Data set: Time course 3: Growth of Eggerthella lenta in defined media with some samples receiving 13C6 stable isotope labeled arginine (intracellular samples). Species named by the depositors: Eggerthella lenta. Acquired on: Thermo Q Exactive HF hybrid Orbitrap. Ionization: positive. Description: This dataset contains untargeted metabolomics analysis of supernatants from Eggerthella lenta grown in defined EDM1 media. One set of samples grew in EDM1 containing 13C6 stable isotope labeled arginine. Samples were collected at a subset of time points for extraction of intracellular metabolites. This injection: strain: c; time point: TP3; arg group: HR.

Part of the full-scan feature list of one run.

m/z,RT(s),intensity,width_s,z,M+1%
196.2203,614,6.6e4,16,-,-
606.8722,614,4.1e4,8,-,-
214.1461,615,3.6e5,3,-,-
74.0984,615,5.4e4,9,-,-
90.0550,616,4.3e5,3,-,-
214.0292,616,2.6e5,5,-,-
198.1769,617,2.6e5,13,-,-
159.0265,617,5.7e4,10,-,-
91.0543,618,5.5e4,58,-,-
228.2323,618,4.5e4,13,-,-
182.1905,618,4.0e4,87,-,-
95.0492,618,4.8e5,25,-,-
105.0448,618,2.0e5,12,-,-
88.0758,618,2.0e5,3,-,-
158.0241,618,1.8e5,4,-,-
196.1790,618,1.4e5,10,-,-
77.0373,618,6.9e4,13,-,-
157.0195,618,3.7e4,39,-,-
215.1048,619,1.2e5,6,-,-
198.1954,619,6.4e4,6,-,-
228.2335,619,4.3e4,5,-,-
227.2195,619,3.8e4,9,-,-
134.1176,619,3.5e4,9,-,-
144.1210,619,3.5e4,9,-,-
86.0601,620,1.9e5,41,-,-
159.0266,620,6.6e4,3,-,-
195.1231,620,5.5e4,21,-,-
84.9598,620,3.2e5,4,-,-
87.0917,620,2.1e5,16,-,-
214.1190,620,1.3e5,10,-,-
214.0296,621,2.7e5,8,-,-
78.0422,621,6.4e4,9,-,-
196.1179,621,4.8e4,5,-,-
198.1768,621,2.1e5,5,-,-
197.1678,621,8.1e4,11,-,-
220.1703,621,5.0e4,33,-,-
471.7969,621,3.6e4,5,-,-
355.8560,621,3.5e4,9,-,-
214.1118,622,2.5e5,5,-,-
86.0601,622,1.9e5,3,-,-
214.0603,624,1.2e5,22,-,-
214.0395,624,5.5e4,10,-,-
140.9971,625,3.7e4,15,-,-
196.1657,626,4.1e5,11,-,-
214.0531,626,9.8e4,5,-,-
215.1508,626,4.3e4,34,-,-
672.4106,626,3.5e4,5,-,-
158.0346,626,5.4e4,5,-,-
196.1560,627,1.1e5,11,-,-
157.0973,627,4.5e4,44,-,-
217.0825,627,3.5e4,7,-,-
95.0492,628,4.6e5,3,-,-
198.1769,628,2.5e5,40,-,-
70.0652,628,2.0e5,13,-,-
214.9714,628,1.9e5,21,-,-
213.2133,628,1.8e5,15,-,-
150.0584,628,1.5e5,16,-,-
215.0806,628,1.1e5,11,-,-
231.1029,628,9.3e4,97,-,-
100.0393,628,9.2e4,55,-,-
159.0267,628,6.2e4,9,-,-
218.9841,628,3.9e4,11,-,-
160.1163,628,3.8e4,13,-,-
100.1121,628,1.4e5,17,-,-
195.1229,628,5.0e4,6,-,-
129.9793,628,3.5e4,30,-,-
97.9689,629,2.6e5,20,-,-
86.0601,629,2.2e5,14,-,-
197.1677,629,9.3e4,7,-,-
177.9579,629,8.1e4,29,-,-
220.1704,629,4.6e4,6,-,-
118.0688,629,3.7e4,11,-,-
220.9342,630,3.7e4,4,-,-
78.0422,630,5.8e4,9,-,-
170.1175,631,3.4e4,29,-,-
119.0856,631,7.2e4,8,-,-
196.1525,631,5.6e4,7,-,-
214.0336,632,3.7e5,11,-,-
214.9775,632,1.0e5,11,-,-
198.1954,632,6.0e4,5,-,-
196.1205,632,6.0e4,18,-,-
214.9172,632,5.0e4,18,-,-
185.0230,632,4.1e4,35,-,-
95.0492,633,5.2e5,8,-,-
167.0129,633,4.8e5,20,1,8
90.0550,633,4.6e5,15,-,-
97.9688,633,2.3e5,3,-,-
204.9185,633,6.1e4,20,-,-
230.8902,634,5.9e4,37,-,-
562.8466,634,4.4e4,11,-,-
136.9313,634,3.8e4,28,-,-
540.3319,634,5.2e4,9,2,39
213.9677,634,3.7e4,10,-,-
198.1957,635,6.0e4,7,-,-
214.1155,635,1.5e5,14,-,-
255.9443,635,3.9e4,8,-,-
196.1525,636,5.5e4,4,-,-
628.8855,636,3.5e4,10,-,-
118.0883,637,4.2e4,11,-,-
95.0492,638,5.4e5,3,-,-
231.1109,638,1.5e5,15,-,-
87.0917,638,1.5e5,7,-,-
196.2198,638,6.7e4,33,-,-
628.3843,638,5.4e4,11,-,-
60.0446,639,5.0e5,7,-,-
120.1035,639,4.2e5,44,-,-
214.1123,639,3.2e5,9,-,-
143.9969,639,2.5e5,33,-,-
150.0584,639,1.5e5,5,-,-
136.0619,639,1.5e5,82,-,-
214.0494,639,1.2e5,3,-,-
215.1041,639,1.2e5,14,-,-
84.0809,639,1.1e5,47,-,-
139.9634,639,1.1e5,57,-,-
100.0393,639,1.0e5,14,-,-
105.9539,639,1.0e5,58,-,-
152.9473,639,4.6e4,20,-,-
144.9856,639,3.7e4,7,-,-
214.0306,639,3.5e5,7,1,15
86.0601,639,2.3e5,7,-,-
70.0652,639,2.0e5,17,-,-
298.8779,639,6.5e4,24,-,-
196.1180,639,5.4e4,20,-,-
195.1227,639,5.4e4,20,-,-
190.1230,639,4.8e4,32,-,-
139.0868,639,3.9e4,25,-,-
73.0889,639,3.7e4,14,-,-
213.9745,640,5.5e4,26,-,-
606.8726,640,3.9e4,11,-,-
173.1283,640,3.9e4,33,-,-
95.0492,641,5.0e5,6,-,-
114.0914,641,4.1e5,16,-,-
214.1191,641,1.3e5,27,-,-
214.9772,641,1.1e5,7,-,-
213.2074,641,1.0e5,17,-,-
214.0530,641,8.7e4,7,-,-
102.9703,641,3.9e4,22,-,-
495.8146,641,3.6e4,8,-,-
214.0350,641,2.7e5,4,-,-
271.9171,641,7.9e4,23,-,-
196.1519,641,7.5e4,8,-,-
198.1738,641,5.8e4,9,-,-
106.0496,641,3.9e4,15,-,-
118.0687,643,3.9e4,14,-,-
196.1658,644,4.7e5,7,-,-
60.0446,645,4.7e5,3,-,-
650.3977,645,5.6e4,5,-,-
584.8589,645,5.4e4,6,-,-
214.1087,645,3.7e5,9,-,-
214.1511,645,1.6e5,11,-,-
119.0856,645,7.0e4,9,-,-
214.1454,646,3.6e5,7,-,-
214.0674,646,3.1e5,5,-,-
216.0738,646,8.8e4,19,-,-
196.1866,646,4.8e4,13,-,-
86.0601,647,2.4e5,4,-,-
132.1052,647,5.6e4,8,-,-
196.1521,647,4.8e4,5,-,-
323.8887,647,4.4e4,28,-,-
90.0550,648,5.2e5,7,-,-
87.0917,648,1.5e5,31,-,-
178.0352,649,3.6e4,34,-,-
214.0568,649,9.6e4,24,-,-
84.0445,650,9.3e4,27,-,-
60.0446,651,5.1e5,5,-,-
215.1507,651,4.4e4,21,-,-
197.1687,652,7.9e4,5,-,-
492.8165,652,3.7e4,13,-,-
90.0550,653,5.2e5,3,-,-
60.0446,653,4.6e5,5,-,-
114.0914,653,4.1e5,29,-,-
214.1476,653,3.8e5,9,-,-
86.0601,653,2.8e5,12,-,-
88.0758,653,2.2e5,20,-,-
120.0656,653,1.9e5,27,-,-
98.5120,653,7.3e4,7,-,-
214.0396,653,7.2e4,10,-,-
119.0856,653,7.0e4,11,-,-
219.0481,653,6.7e4,6,-,-
159.0266,653,5.4e4,12,-,-
140.9971,653,3.8e4,25,-,-
141.9620,653,3.6e4,12,-,-
217.0825,653,3.5e4,5,-,-
214.0636,653,1.8e5,12,-,-
150.0584,653,1.5e5,30,-,-
218.1534,653,5.8e4,87,-,-
213.9671,653,4.9e4,34,-,-
562.8457,653,4.0e4,54,-,-
213.1239,653,4.0e4,5,-,-
215.1050,654,1.3e5,12,-,-
196.1529,654,7.1e4,10,-,-
518.3179,654,4.3e4,5,-,-
200.1640,654,3.7e4,8,-,-
90.0550,655,4.8e5,4,-,-
74.0982,655,4.8e4,18,-,-
220.1702,655,4.0e4,23,-,-
214.0346,657,2.9e5,6,-,-
215.1049,657,1.3e5,5,-,-
200.0743,657,6.9e4,16,-,-
198.1961,657,6.9e4,7,-,-
